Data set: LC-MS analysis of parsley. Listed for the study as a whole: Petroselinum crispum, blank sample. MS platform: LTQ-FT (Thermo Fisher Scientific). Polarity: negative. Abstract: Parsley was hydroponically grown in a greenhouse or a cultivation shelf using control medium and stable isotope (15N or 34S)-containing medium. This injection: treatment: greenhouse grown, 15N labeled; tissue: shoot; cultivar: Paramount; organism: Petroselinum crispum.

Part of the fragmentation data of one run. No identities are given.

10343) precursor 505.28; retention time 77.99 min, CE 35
(145.05,77)
(277.32,12)
(285.30,22)
(413.31,588)
(431.29,999)
(459.15,10)
(486.97,13)

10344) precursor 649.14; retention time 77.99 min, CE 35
(239.18,10)
(243.21,12)
(304.46,11)
(341.34,13)
(349.21,14)
(499.04,16)
(519.04,24)
(540.98,21)
(545.48,21)
(564.27,28)
(575.09,16)
(585.63,14)
(588.19,21)
(602.43,32)
(603.22,19)
(605.24,999)
(606.29,33)
(607.13,10)
(610.41,12)
(613.39,19)
(621.43,15)
(629.22,36)
(630.41,44)
(631.22,21)

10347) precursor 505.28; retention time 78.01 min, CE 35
(144.96,70)
(146.14,13)
(285.39,24)
(346.30,25)
(413.30,126)
(414.36,529)
(431.37,268)
(432.41,999)
(470.14,18)
(488.22,26)

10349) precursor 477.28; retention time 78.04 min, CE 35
(215.13,10)
(279.23,999)
(461.48,17)

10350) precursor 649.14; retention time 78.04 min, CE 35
(198.96,12)
(299.39,12)
(441.37,17)
(473.03,30)
(555.12,13)
(565.22,20)
(567.44,11)
(587.49,22)
(589.34,11)
(594.15,10)
(601.91,17)
(605.18,999)
(607.31,25)
(612.61,43)
(613.42,20)
(630.54,31)
(631.41,15)
(632.77,14)

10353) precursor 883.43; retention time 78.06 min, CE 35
(293.47,331)
(314.38,102)
(395.20,93)
(397.18,383)
(418.99,70)
(437.34,102)
(485.47,165)
(510.92,94)
(520.31,109)
(529.44,386)
(543.18,102)
(546.72,109)
(601.50,201)
(609.26,94)
(632.93,149)
(651.28,556)
(659.09,78)
(663.32,202)
(693.32,201)
(737.64,109)
(744.94,86)
(749.58,353)
(761.40,133)
(764.90,117)
(765.83,208)
(779.62,649)
(786.96,94)
(821.22,314)
(823.59,78)
(836.24,158)
(837.24,999)
(855.23,189)
(865.31,858)

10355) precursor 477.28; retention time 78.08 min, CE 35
(215.16,14)
(279.22,999)

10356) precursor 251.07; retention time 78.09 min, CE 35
(145.09,6)
(179.04,8)
(180.08,11)
(193.19,8)
(205.27,32)
(206.37,48)
(207.17,118)
(207.89,26)
(209.18,29)
(222.03,51)
(223.02,60)
(233.23,242)
(234.81,12)
(251.11,999)

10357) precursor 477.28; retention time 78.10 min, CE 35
(215.03,22)
(279.22,598)
(280.25,999)
(462.55,17)

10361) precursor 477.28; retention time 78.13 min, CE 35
(215.18,14)
(279.27,999)

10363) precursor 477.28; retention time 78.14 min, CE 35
(215.07,21)
(279.29,598)
(280.23,999)

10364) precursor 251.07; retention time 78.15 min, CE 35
(85.10,8)
(133.06,6)
(149.09,7)
(163.08,5)
(174.11,9)
(175.22,10)
(179.11,21)
(191.00,6)
(194.02,8)
(194.92,6)
(206.48,22)
(207.22,118)
(208.12,53)
(209.01,35)
(220.13,5)
(222.05,51)
(223.01,92)
(230.22,6)
(233.28,142)
(234.96,9)
(251.09,999)

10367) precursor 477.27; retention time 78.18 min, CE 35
(215.08,30)
(279.35,847)
(280.26,999)

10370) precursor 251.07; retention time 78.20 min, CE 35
(88.94,5)
(167.20,9)
(177.47,18)
(179.17,5)
(193.13,8)
(194.21,11)
(206.11,21)
(207.11,71)
(208.15,9)
(208.91,6)
(222.21,37)
(223.07,55)
(231.18,12)
(233.27,66)
(251.10,999)

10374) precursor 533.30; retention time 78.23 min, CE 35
(191.15,29)
(235.19,26)
(243.21,14)
(248.83,25)
(251.27,541)
(253.14,109)
(263.17,12)
(268.75,140)
(279.12,11)
(279.99,12)
(301.56,14)
(363.45,13)
(375.51,23)
(407.42,25)
(415.41,89)
(441.31,57)
(447.18,19)
(453.20,21)
(457.24,48)
(459.35,250)
(464.96,26)
(471.20,20)
(477.20,13)
(486.41,45)
(487.09,999)
(488.47,75)
(489.19,66)
(490.25,39)
(503.21,27)
(512.70,10)
(515.25,73)
(516.22,19)
(517.50,10)
(521.29,18)
(523.43,18)
(525.13,11)

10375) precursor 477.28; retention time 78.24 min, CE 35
(153.00,11)
(215.19,28)
(216.23,11)
(216.99,12)
(279.24,670)
(280.35,959)
(281.37,999)
(405.35,22)
(433.08,22)
(435.32,31)
(461.28,28)
(462.15,15)

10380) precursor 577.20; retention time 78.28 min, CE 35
(250.98,13)
(268.11,13)
(269.07,128)
(287.09,16)
(297.11,12)
(431.19,14)
(502.35,18)
(515.24,16)
(530.60,71)
(531.25,250)
(533.13,999)
(548.99,19)

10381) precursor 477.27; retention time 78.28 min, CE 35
(153.07,16)
(215.25,13)
(253.31,33)
(279.26,654)
(280.23,770)
(281.34,999)
(419.27,10)
(433.13,13)
(435.39,11)
(461.47,16)
(463.76,11)

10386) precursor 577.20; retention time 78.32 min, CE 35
(195.06,10)
(251.07,17)
(268.97,192)
(286.99,18)
(297.03,17)
(314.97,15)
(502.31,19)
(503.38,11)
(515.17,17)
(530.53,76)
(531.26,329)
(532.30,169)
(533.24,999)
(549.25,22)
(551.10,23)
(558.82,12)

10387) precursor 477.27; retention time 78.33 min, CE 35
(152.95,14)
(215.14,17)
(216.20,12)
(217.22,15)
(253.33,60)
(279.25,579)
(280.25,606)
(281.34,999)
(435.26,11)
(461.41,28)
(463.41,17)

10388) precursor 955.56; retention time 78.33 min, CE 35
(441.45,596)
(487.14,249)
(495.22,187)
(545.39,643)
(621.09,245)
(624.93,495)
(661.40,206)
(692.43,303)
(700.89,187)
(711.53,397)
(731.40,458)
(824.08,676)
(837.56,264)
(849.32,226)
(858.20,302)
(859.38,186)
(899.41,187)
(909.39,167)
(911.13,244)
(919.39,999)
(937.71,283)
(939.23,187)

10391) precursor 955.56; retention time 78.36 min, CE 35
(379.54,108)
(477.57,100)
(523.26,132)
(563.18,180)
(571.15,69)
(605.38,156)
(699.91,173)
(775.39,316)
(793.43,212)
(831.23,76)
(835.32,204)
(837.88,76)
(850.81,148)
(877.56,84)
(889.56,278)
(897.11,315)
(907.04,108)
(911.16,76)
(920.11,205)
(937.36,124)
(938.39,999)
(939.10,140)

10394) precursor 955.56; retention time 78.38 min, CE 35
(405.09,79)
(626.31,999)
(677.68,104)
(687.48,129)
(733.70,95)
(781.60,136)
(808.53,176)
(836.53,112)
(860.31,963)
(880.29,111)
(913.04,160)
(938.16,484)

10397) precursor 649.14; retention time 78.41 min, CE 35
(243.29,14)
(271.05,11)
(313.26,23)
(319.29,23)
(407.14,11)
(415.03,15)
(416.35,24)
(449.24,14)
(461.19,13)
(467.43,17)
(514.66,12)
(517.06,14)
(557.19,21)
(567.28,58)
(575.26,24)
(585.31,31)
(594.24,14)
(602.09,17)
(602.91,102)
(603.86,21)
(605.15,999)
(605.77,11)
(606.46,14)
(630.92,37)
(631.77,24)

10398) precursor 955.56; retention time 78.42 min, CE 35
(378.20,131)
(624.42,220)
(649.24,699)
(659.40,231)
(681.09,258)
(700.07,699)
(700.74,305)
(807.00,441)
(816.09,404)
(835.19,999)
(837.34,978)
(867.00,131)
(886.91,169)
(895.21,790)
(911.27,254)
(923.62,440)
(937.29,255)
(940.06,324)

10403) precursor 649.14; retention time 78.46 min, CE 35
(256.52,11)
(324.60,14)
(339.31,11)
(381.38,10)
(405.69,14)
(431.30,11)
(482.26,19)
(483.48,20)
(485.20,23)
(503.05,13)
(505.18,11)
(571.04,34)
(577.99,19)
(587.26,34)
(588.50,23)
(589.33,17)
(590.54,22)
(598.71,33)
(602.64,42)
(603.37,18)
(605.14,999)
(613.20,45)
(617.66,13)
(630.05,12)
(631.35,46)

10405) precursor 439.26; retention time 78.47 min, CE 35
(197.08,12)
(215.23,19)
(241.27,999)
(393.13,15)
(395.33,21)
(421.22,31)

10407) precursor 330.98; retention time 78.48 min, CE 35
(138.96,32)
(149.42,11)
(159.24,20)
(161.18,21)
(178.12,19)
(180.95,44)
(185.06,16)
(208.21,14)
(215.05,16)
(217.21,12)
(229.02,28)
(235.30,11)
(243.16,60)
(250.35,20)
(251.12,15)
(255.97,16)
(258.22,17)
(271.17,31)
(273.19,19)
(281.39,22)
(284.09,13)
(285.18,19)
(286.17,40)
(287.31,86)
(294.38,31)
(303.03,41)
(312.65,103)
(313.32,999)
(314.31,11)
(315.34,13)
(331.22,28)

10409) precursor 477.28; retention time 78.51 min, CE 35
(215.11,13)
(279.23,999)

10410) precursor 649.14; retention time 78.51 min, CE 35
(192.90,18)
(253.03,18)
(268.90,16)
(271.21,16)
(291.24,19)
(307.14,22)
(341.40,31)
(363.37,38)
(367.15,34)
(375.48,22)
(392.26,16)
(411.18,26)
(455.18,38)
(481.23,38)
(533.46,19)
(536.43,15)
(546.13,25)
(563.30,28)
(567.28,18)
(569.45,16)
(574.91,34)
(586.48,22)
(587.29,35)
(589.59,62)
(591.61,21)
(600.03,31)
(602.77,59)
(603.41,81)
(605.08,999)
(610.28,23)
(612.69,21)
(613.40,15)
(619.02,16)
(630.46,97)
(631.48,44)
(639.83,65)

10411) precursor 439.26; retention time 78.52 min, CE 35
(197.05,22)
(215.13,13)
(241.25,999)
(377.23,10)
(393.15,13)
(395.39,13)
(421.26,23)

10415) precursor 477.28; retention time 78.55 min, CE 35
(215.01,12)
(279.24,999)

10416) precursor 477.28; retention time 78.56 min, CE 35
(214.99,21)
(279.30,480)
(280.31,999)
(462.47,14)

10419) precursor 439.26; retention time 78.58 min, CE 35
(197.13,26)
(215.14,20)
(241.32,999)
(377.33,10)
(393.22,12)
(395.25,19)

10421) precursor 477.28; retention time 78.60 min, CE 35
(215.13,12)
(279.20,999)

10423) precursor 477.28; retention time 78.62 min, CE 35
(215.24,26)
(279.26,301)
(280.25,999)
(459.94,14)
(461.28,24)
(462.48,21)

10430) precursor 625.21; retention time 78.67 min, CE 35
(313.14,14)
(359.13,11)
(487.27,999)
(578.96,16)
(581.65,14)
(597.39,11)
(607.55,11)

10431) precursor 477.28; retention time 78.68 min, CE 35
(279.26,245)
(280.28,999)
(374.99,16)
(432.11,12)
(454.79,11)
(458.91,12)
(459.66,13)
(460.36,26)
(462.50,33)

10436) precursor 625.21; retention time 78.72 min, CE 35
(313.01,29)
(455.49,13)
(487.14,999)
(504.72,24)
(578.76,12)
(581.13,15)
(606.78,22)

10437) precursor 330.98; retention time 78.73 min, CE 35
(143.07,27)
(168.98,24)
(245.17,15)
(255.33,12)
(261.16,23)
(269.26,25)
(274.02,10)
(286.49,68)
(287.31,58)
(288.17,22)
(296.84,12)
(303.33,27)
(311.09,17)
(312.16,52)
(313.24,999)
(331.22,21)
